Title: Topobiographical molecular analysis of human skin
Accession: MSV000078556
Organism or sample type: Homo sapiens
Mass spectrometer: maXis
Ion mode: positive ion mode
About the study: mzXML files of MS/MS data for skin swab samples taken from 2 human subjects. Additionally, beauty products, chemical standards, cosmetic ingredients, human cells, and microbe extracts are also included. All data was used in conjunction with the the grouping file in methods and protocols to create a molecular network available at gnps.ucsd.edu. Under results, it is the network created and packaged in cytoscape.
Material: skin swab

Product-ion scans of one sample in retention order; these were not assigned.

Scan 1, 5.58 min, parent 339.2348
105.031 7
141.112 4
145.091 3
151.152 3
163.071 4
181.148 3
193.094 4
227.052 3
273.064 3
294.244 3
306.098 3
311.191 3
337.103 100
337.238 4

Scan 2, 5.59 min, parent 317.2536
105.032 22
106.035 4
125.093 5
149.059 100
149.130 4
150.061 11
165.094 4
177.048 4
177.090 8
183.174 4
253.250 4
267.280 3
287.151 4
297.300 7

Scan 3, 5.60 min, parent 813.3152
119.082 74
144.094 53
145.096 72
181.101 100
196.128 53
252.183 60
311.203 57
312.219 83
389.226 55
440.865 53
513.256 58
539.253 51
625.369 68
809.391 64

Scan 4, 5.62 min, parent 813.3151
119.083 77
129.070 47
131.085 51
148.122 47
166.076 62
182.105 81
196.126 51
199.147 49
227.130 51
251.179 100
453.232 51
553.388 53
635.843 51
809.400 83

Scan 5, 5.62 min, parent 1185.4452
205.098 57
219.116 59
705.328 72
825.363 70
885.392 100
945.418 77
1005.436 70
1006.437 90
1065.438 93
1066.454 77
1067.451 70
1125.480 61
1180.565 64
1181.553 65

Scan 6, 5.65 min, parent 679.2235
105.032 3
130.074 3
158.111 3
245.186 3
293.210 4
337.101 70
338.107 16
345.172 3
365.134 100
365.288 3
366.138 27
367.141 7
667.911 3
677.411 4

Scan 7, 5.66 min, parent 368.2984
106.083 12
151.147 5
165.127 4
194.046 4
244.103 5
255.214 4
260.123 4
267.154 4
268.259 5
307.262 34
308.270 5
365.135 9
366.053 4
366.137 100

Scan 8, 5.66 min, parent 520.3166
104.106 47
105.033 57
117.091 48
125.001 41
125.093 17
163.073 33
184.072 100
185.076 18
221.113 19
239.129 24
266.102 19
318.131 17
361.234 18
502.331 24

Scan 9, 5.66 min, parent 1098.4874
119.088 34
142.073 37
155.069 100
173.080 81
217.100 73
243.127 41
273.140 34
345.161 37
459.215 37
531.277 36
649.314 60
739.324 42
799.367 36
859.362 40

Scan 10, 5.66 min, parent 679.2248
105.034 2
152.880 2
337.102 48
338.106 14
339.102 2
365.134 100
366.138 27
367.137 3
645.374 2

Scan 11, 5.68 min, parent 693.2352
105.068 12
149.055 9
195.089 9
207.135 12
220.108 9
256.165 9
321.106 11
337.094 12
351.118 75
352.120 38
365.133 100
366.136 20
381.106 13
386.307 11

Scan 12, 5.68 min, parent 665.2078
177.017 4
255.160 4
320.264 5
333.212 5
337.101 34
338.106 9
351.120 100
352.120 23
353.073 4
353.126 7
365.131 22
366.136 11
383.393 5
425.198 5

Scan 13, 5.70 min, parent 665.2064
175.075 7
203.100 5
309.110 6
320.131 6
321.135 5
329.179 5
337.104 59
338.108 14
343.184 5
351.117 100
352.124 33
365.132 23
366.138 6
663.380 9

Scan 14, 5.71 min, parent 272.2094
90.055 51
95.084 60
105.034 12
109.099 48
110.104 14
123.114 26
132.091 13
146.994 12
165.160 16
177.006 13
183.172 100
184.177 16
207.089 12
219.211 18

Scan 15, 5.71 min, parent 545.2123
90.051 9
105.031 17
119.084 7
177.089 12
203.123 6
207.132 8
261.108 8
272.220 100
272.273 6
273.228 16
274.224 7
337.101 21
379.201 7
480.476 13

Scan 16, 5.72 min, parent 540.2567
101.059 6
105.032 15
111.042 10
177.089 100
178.092 11
201.110 39
202.114 10
272.220 38
377.194 53
378.195 10
395.204 10
401.217 12
505.239 13
523.253 7

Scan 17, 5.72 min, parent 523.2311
101.058 9
105.032 36
111.043 13
177.089 100
178.093 12
179.091 6
201.110 52
202.115 11
377.194 71
378.198 20
379.199 7
401.215 30
402.218 11
505.243 11

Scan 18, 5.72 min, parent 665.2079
95.087 9
141.108 14
177.129 9
239.138 9
240.181 9
253.103 9
337.102 100
338.105 24
348.211 10
351.118 96
352.125 25
365.130 18
407.202 13
663.336 12

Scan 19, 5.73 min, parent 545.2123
90.055 3
105.030 7
110.104 3
123.042 5
126.067 4
177.088 6
201.107 6
209.059 3
272.221 100
273.224 20
273.258 3
337.105 9
379.202 3
525.356 5

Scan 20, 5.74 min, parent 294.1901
105.028 31
105.070 31
113.042 38
122.109 40
133.098 35
141.086 38
150.103 32
163.069 34
189.125 37
255.271 44
268.191 38
275.193 43
277.214 100
292.196 35

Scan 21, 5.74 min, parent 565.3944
180.141 10
272.223 11
294.200 100
295.157 10
295.203 21
296.152 10
311.110 10
328.165 10
337.093 15
375.242 10
384.305 13
562.202 13
563.316 13
563.349 15

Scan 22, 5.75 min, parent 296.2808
93.064 21
105.034 20
107.085 20
119.012 21
145.084 21
154.129 30
169.157 21
177.128 21
243.164 22
257.246 62
258.252 26
277.215 36
279.231 49
294.201 100

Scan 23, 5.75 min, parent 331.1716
105.032 28
120.930 3
135.078 4
137.135 3
146.058 3
149.004 3
149.058 100
150.061 15
155.105 3
167.164 3
210.176 3
260.235 3
295.175 3
311.317 3

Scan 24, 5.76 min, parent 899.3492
194.112 43
277.194 61
296.285 41
311.177 51
316.173 53
337.208 61
381.154 46
539.263 100
599.269 89
659.305 41
818.380 41
849.324 41
896.420 40
897.590 49

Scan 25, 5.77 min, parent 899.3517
157.103 87
163.117 60
207.141 54
311.061 62
459.176 54
479.244 56
534.310 60
543.281 56
599.292 75
601.234 62
719.315 79
729.933 65
818.388 69
896.433 100

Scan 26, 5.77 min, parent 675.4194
105.031 10
149.057 6
163.071 6
183.118 6
333.203 7
337.103 58
338.101 7
343.155 11
344.154 9
365.134 100
366.138 18
655.424 6
673.379 6
673.423 6

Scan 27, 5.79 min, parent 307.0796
109.099 16
125.095 12
135.076 11
151.111 14
153.091 21
163.072 49
165.089 22
171.100 22
179.107 12
245.188 18
263.200 24
289.182 13
291.194 100
292.197 21

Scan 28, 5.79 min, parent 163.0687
91.050 5
102.098 5
105.032 100
106.034 4
107.036 4
119.046 5
123.079 4
123.968 4
135.043 5
135.080 6
137.093 4
148.073 5

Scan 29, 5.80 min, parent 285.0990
97.069 7
105.031 35
107.047 5
111.118 6
116.997 5
117.089 5
125.147 5
137.063 5
159.120 5
163.073 100
164.077 23
177.165 5
229.212 6
251.197 8

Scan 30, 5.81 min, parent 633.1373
105.030 5
163.072 11
305.173 5
307.092 100
308.094 24
327.077 5
328.080 6
337.104 21
349.057 56
350.062 14
365.135 5
367.066 6
598.424 5
631.398 4

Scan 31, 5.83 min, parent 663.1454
235.127 4
279.212 5
309.191 4
335.157 5
337.102 100
337.238 5
338.106 21
349.209 5
353.088 5
357.198 4
365.132 15
366.132 6
436.310 4
545.461 5

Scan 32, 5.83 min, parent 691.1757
175.107 8
221.147 7
238.069 6
251.149 6
276.022 6
354.202 9
365.133 100
366.140 11
387.178 7
469.221 7
469.708 6
499.216 11
675.444 7
689.377 6

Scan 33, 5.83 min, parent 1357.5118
274.176 31
435.270 33
495.279 39
615.336 44
1117.481 82
1177.503 72
1178.527 32
1237.516 61
1238.518 52
1239.536 32
1297.551 100
1298.548 48
1299.554 53
1300.559 33

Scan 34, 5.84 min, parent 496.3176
104.105 87
124.996 55
135.082 11
166.060 16
177.088 15
184.072 100
185.072 23
227.136 10
261.105 17
267.153 11
323.219 11
478.330 62
479.337 13
490.226 10

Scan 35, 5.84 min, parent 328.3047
95.086 11
149.058 20
151.999 6
233.028 8
247.201 9
267.269 7
280.296 9
285.276 8
292.314 9
301.141 7
310.307 100
310.365 7
311.312 33
322.183 8

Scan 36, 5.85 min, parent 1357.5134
346.225 30
430.903 30
880.396 30
997.432 35
1057.449 34
1117.480 33
1177.510 45
1178.509 64
1237.543 81
1238.516 67
1239.529 55
1297.555 100
1298.542 56
1299.544 35

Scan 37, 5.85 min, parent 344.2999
102.102 5
105.032 56
106.034 17
106.090 5
137.103 5
151.081 5
163.074 100
164.078 9
191.033 4
205.117 4
240.227 4
283.261 19
327.078 8
328.073 4

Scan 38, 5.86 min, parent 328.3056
105.030 4
141.020 4
149.058 6
153.160 4
165.163 4
169.191 4
183.099 4
221.123 4
239.234 6
285.275 14
286.278 7
292.299 4
310.308 100
311.312 25

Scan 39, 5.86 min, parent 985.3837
130.074 35
145.098 58
159.118 48
195.115 35
231.150 37
303.209 48
363.225 82
365.138 46
603.307 39
671.448 100
685.316 46
904.410 76
981.452 44
981.500 43

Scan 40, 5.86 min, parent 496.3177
98.986 54
124.998 60
135.110 33
166.058 54
175.120 36
177.088 59
184.071 100
193.166 36
311.303 37
327.134 34
337.115 34
378.202 34
434.132 37
468.752 34

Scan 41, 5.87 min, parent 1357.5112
107.054 32
231.117 43
937.424 31
1057.426 34
1177.501 73
1179.492 40
1237.525 100
1238.530 70
1239.517 30
1297.544 53
1298.550 78
1352.578 35
1354.624 30
1355.556 40

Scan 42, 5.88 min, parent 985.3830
121.066 64
141.069 100
145.103 89
169.102 86
181.099 64
209.177 64
221.130 89
245.138 86
303.203 70
337.102 77
565.273 84
685.320 64
686.329 77
982.452 89

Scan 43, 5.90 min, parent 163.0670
105.032 100
106.036 6
135.045 2
140.028 2
151.069 3

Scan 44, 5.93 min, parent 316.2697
105.032 38
106.036 10
106.084 55
149.058 100
150.042 5
150.061 22
151.064 9
167.064 6
167.087 6
177.094 8
211.076 5
255.230 18
298.271 16
300.172 6

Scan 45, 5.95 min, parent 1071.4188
119.085 76
131.086 70
195.113 61
208.126 54
229.124 54
389.242 93
390.244 54
509.285 65
510.303 59
651.314 100
712.322 80
772.367 83
891.394 69
953.409 61

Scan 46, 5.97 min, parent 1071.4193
155.083 70
280.190 55
389.244 62
390.253 57
591.295 100
592.291 50
651.311 52
711.327 62
771.348 82
891.404 52
951.427 62
953.424 53
1067.512 62
1068.514 78

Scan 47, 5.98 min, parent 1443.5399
258.135 37
355.152 65
581.326 37
1083.484 48
1263.533 58
1264.533 48
1323.559 100
1324.575 61
1326.596 39
1383.447 37
1383.571 63
1384.603 54
1385.584 55
1440.652 48

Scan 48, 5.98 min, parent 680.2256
107.047 2
163.110 3
337.053 2
337.103 61
338.105 18
339.118 3
365.134 100
366.136 27
367.139 3
405.267 2
556.643 2
625.403 2
643.412 3
659.439 3

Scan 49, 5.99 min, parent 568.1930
105.032 30
149.058 100
150.060 22
189.087 4
193.084 42
194.088 12
195.088 4
261.111 4
341.101 49
342.101 16
365.140 4
385.128 5
551.193 4
565.305 4

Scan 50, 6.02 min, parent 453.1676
105.031 20
115.072 35
141.118 7
177.090 100
178.092 8
199.094 6
210.109 6
243.116 7
277.215 8
315.180 10
316.182 9
377.200 8
386.733 7
451.329 6

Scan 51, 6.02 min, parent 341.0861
105.032 49
106.035 4
116.999 3
133.104 4
150.063 4
163.073 100
164.077 10
193.083 3
195.102 3
241.001 4
313.682 4
338.098 4
338.343 6
339.111 10

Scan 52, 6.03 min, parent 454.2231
105.031 16
115.074 25
123.043 7
177.089 100
178.091 23
282.170 5
314.884 5
315.179 20
316.180 5
377.196 13
377.236 6
382.062 5
389.210 5
443.042 5

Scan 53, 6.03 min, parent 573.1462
105.032 14
119.046 15
151.066 14
167.105 14
169.095 13
249.193 13
262.140 14
295.195 13
337.101 31
365.132 100
395.706 15
464.188 14
521.347 21
537.333 20

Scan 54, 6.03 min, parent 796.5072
118.070 68
122.067 71
233.185 100
234.186 68
239.125 71
277.201 68
319.107 71
362.134 71
407.170 71
501.284 74
579.425 74
642.997 68
657.150 71
793.426 95

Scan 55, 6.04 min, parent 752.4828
121.064 52
163.076 44
221.132 65
233.189 56
263.165 50
326.199 44
334.183 76
337.269 57
365.137 100
414.212 44
556.513 48
634.300 46
663.392 46
735.485 67

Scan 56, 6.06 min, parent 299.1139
105.033 24
123.042 5
177.090 100
178.092 10

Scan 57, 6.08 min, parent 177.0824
105.033 100
106.034 18
107.038 6
123.045 17
131.098 7
141.089 7
158.849 6

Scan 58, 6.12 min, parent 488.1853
105.032 12
163.073 4
177.090 8
226.085 5
229.094 3
257.067 15
275.078 16
317.131 100
318.133 13
319.130 5
338.042 4
385.114 7
457.172 28
458.178 6

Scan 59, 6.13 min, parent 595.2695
105.033 33
106.035 13
111.041 14
129.053 12
163.074 14
177.089 100
178.090 16
273.168 35
274.173 11
377.194 67
378.192 29
401.214 57
473.271 12
577.299 16

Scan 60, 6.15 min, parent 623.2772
105.032 48
163.067 37
201.111 75
202.163 49
221.140 37
258.234 37
304.243 43
369.143 42
602.330 71
603.320 100
604.325 40
615.001 51
620.356 45
621.346 55

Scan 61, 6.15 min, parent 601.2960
95.050 14
101.058 30
111.043 52
119.085 17
129.053 28
178.998 14
201.111 100
202.114 32
227.127 18
261.105 18
365.135 99
366.137 24
367.135 16
529.255 15

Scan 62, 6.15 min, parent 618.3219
101.058 9
111.042 34
129.052 13
175.070 4
183.101 5
201.111 25
273.167 5
365.145 4
371.259 5
438.353 12
447.716 4
601.322 100
602.324 33
603.328 16

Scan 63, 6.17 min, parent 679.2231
337.103 47
337.203 4
338.107 8
365.134 100
366.137 23
367.137 3

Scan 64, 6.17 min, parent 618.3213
111.041 30
201.109 31
321.109 13
348.204 9
351.189 10
365.131 18
438.356 31
439.358 19
448.293 9
456.367 18
600.409 17
601.318 100
602.322 29
616.340 13

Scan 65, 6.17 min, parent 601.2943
125.095 8
167.108 9
244.241 9
245.139 8
261.108 25
327.274 9
344.684 10
346.655 10
365.135 100
366.139 21
427.225 10
438.255 8
492.267 9
569.376 10

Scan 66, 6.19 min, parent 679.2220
213.112 2
319.188 3
337.102 58
337.203 3
338.106 12
339.107 4
365.134 100
366.137 32
367.139 5
367.246 2

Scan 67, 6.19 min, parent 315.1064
97.067 6
105.031 34
106.035 9
109.098 12
121.099 11
139.074 6
147.114 7
149.023 7
149.059 100
150.062 15
151.059 8
151.109 9
177.089 24
312.370 9

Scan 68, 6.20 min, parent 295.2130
113.067 12
133.099 16
149.131 15
151.112 13
161.131 15
191.178 13
207.136 12
221.142 12
231.204 18
249.222 22
257.241 16
277.214 100
278.216 22
279.230 12

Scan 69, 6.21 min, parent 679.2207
319.195 2
335.180 2
337.102 34
338.104 11
339.105 4
365.134 100
366.138 19
367.140 3

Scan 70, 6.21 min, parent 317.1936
91.054 8
105.032 47
113.135 5
121.099 5
137.135 5
149.058 100
150.059 10
177.091 21
178.093 10
183.137 11
211.203 6
220.111 6
233.156 5
263.236 9

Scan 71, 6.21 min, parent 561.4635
107.086 98
133.098 56
191.140 63
193.202 58
223.122 60
226.160 58
261.106 100
265.148 56
386.709 63
409.746 65
440.539 63
482.146 65
543.477 84
559.340 79

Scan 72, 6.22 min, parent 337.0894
111.116 6
124.119 6
127.109 6
151.110 10
195.183 7
203.108 6
227.136 6
237.073 6
295.163 17
305.066 6
319.183 6
325.141 6
335.125 100
335.252 9

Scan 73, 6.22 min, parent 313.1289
84.066 11
91.053 39
92.055 10
99.081 5
105.031 31
106.033 9
121.026 5
122.888 6
127.114 10
149.022 68
149.058 100
177.087 7
205.084 10
263.234 5

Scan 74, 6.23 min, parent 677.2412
163.074 3
335.122 3
337.103 43
338.103 9
343.145 3
365.133 100
366.138 23
367.138 5
401.235 2
485.243 2

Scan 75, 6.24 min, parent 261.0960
111.074 88
122.068 88
123.082 80
123.111 100
125.093 96
133.094 80
147.114 76
171.024 76
183.133 80
196.126 80
209.154 80
220.119 88
233.128 80
259.091 80

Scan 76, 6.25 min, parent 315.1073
91.056 12
105.032 34
105.111 7
106.034 7
149.058 100
150.063 21
153.131 7
177.092 29
197.154 7
248.939 7
261.114 7
263.230 7
278.218 9
296.221 7

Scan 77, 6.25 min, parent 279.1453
121.027 14
133.098 6
147.117 6
149.021 100
150.025 12
163.072 3
163.145 3
167.031 7
179.142 3
213.925 5
223.097 5
245.223 5
263.233 3
277.070 4

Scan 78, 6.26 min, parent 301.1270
105.032 65
119.079 44
124.119 44
138.131 40
163.110 40
172.055 38
177.091 100
245.077 40
263.097 44
267.075 47
275.149 51
283.183 42
296.946 45
299.139 40

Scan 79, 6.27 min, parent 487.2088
105.035 57
106.034 47
145.101 100
160.986 49
191.105 49
201.183 59
209.111 47
217.143 65
287.185 53
308.136 59
422.717 51
427.279 59
443.306 53
445.095 69

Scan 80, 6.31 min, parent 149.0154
105.031 100
106.034 16
121.027 61
121.053 9
122.035 13
131.999 7

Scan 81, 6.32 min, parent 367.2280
243.096 2
365.134 100

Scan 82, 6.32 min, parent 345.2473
105.032 66
106.034 5
111.043 10
129.053 27
130.059 4
133.103 4
147.122 4
163.073 100
164.077 27
165.076 6
177.067 4
217.200 4
255.192 14
301.144 5

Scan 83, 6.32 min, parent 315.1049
105.032 35
123.117 8
149.058 100
150.062 9
167.002 5
177.091 16
190.995 5
191.105 6
205.102 5
209.163 5
211.096 5
279.227 10
296.327 5
313.271 16

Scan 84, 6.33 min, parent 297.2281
95.083 10
109.099 17
123.116 9
127.111 20
137.132 15
153.123 15
169.121 100
170.123 13
177.089 12
209.151 15
251.235 9
277.215 12
279.231 53
280.232 13

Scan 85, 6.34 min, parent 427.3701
132.102 2
153.087 3
155.086 3
203.018 2
208.117 2
269.068 3
272.244 3
279.046 2
321.206 2
324.323 100
325.326 25
326.333 6
396.221 3
412.310 2

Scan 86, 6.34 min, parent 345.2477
105.032 61
106.036 11
115.050 4
120.065 4
121.057 4
127.143 4
129.053 5
163.074 100
164.076 17
189.131 3
255.193 4
272.155 3
281.083 4
343.206 4

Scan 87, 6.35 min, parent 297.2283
109.100 12
123.114 25
127.110 27
135.115 14
137.130 17
155.141 14
169.120 100
170.122 16
177.089 20
209.151 12
257.245 24
261.218 17
279.229 61
280.233 18

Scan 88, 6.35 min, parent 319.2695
95.081 38
111.114 42
120.987 40
127.051 44
133.083 100
149.057 40
151.096 85
163.074 44
164.119 44
178.089 46
179.097 44
217.165 50
222.145 60
279.230 46

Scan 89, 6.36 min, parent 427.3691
95.083 10
113.107 10
153.087 9
224.117 9
227.196 10
239.147 10
288.889 9
324.325 100
325.328 44
326.332 14
343.276 9
366.726 12
367.253 10
425.281 13

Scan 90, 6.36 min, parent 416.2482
105.032 11
149.022 8
151.095 48
152.099 7
163.074 19
169.192 10
177.091 7
231.229 8
239.144 7
271.149 9
281.169 6
319.281 100
320.285 46
321.284 9

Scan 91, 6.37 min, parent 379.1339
106.032 63
133.086 63
166.982 66
193.097 77
195.197 69
201.116 60
257.116 83
283.130 60
289.072 77
317.135 63
337.098 63
363.308 63
376.287 66
377.251 100
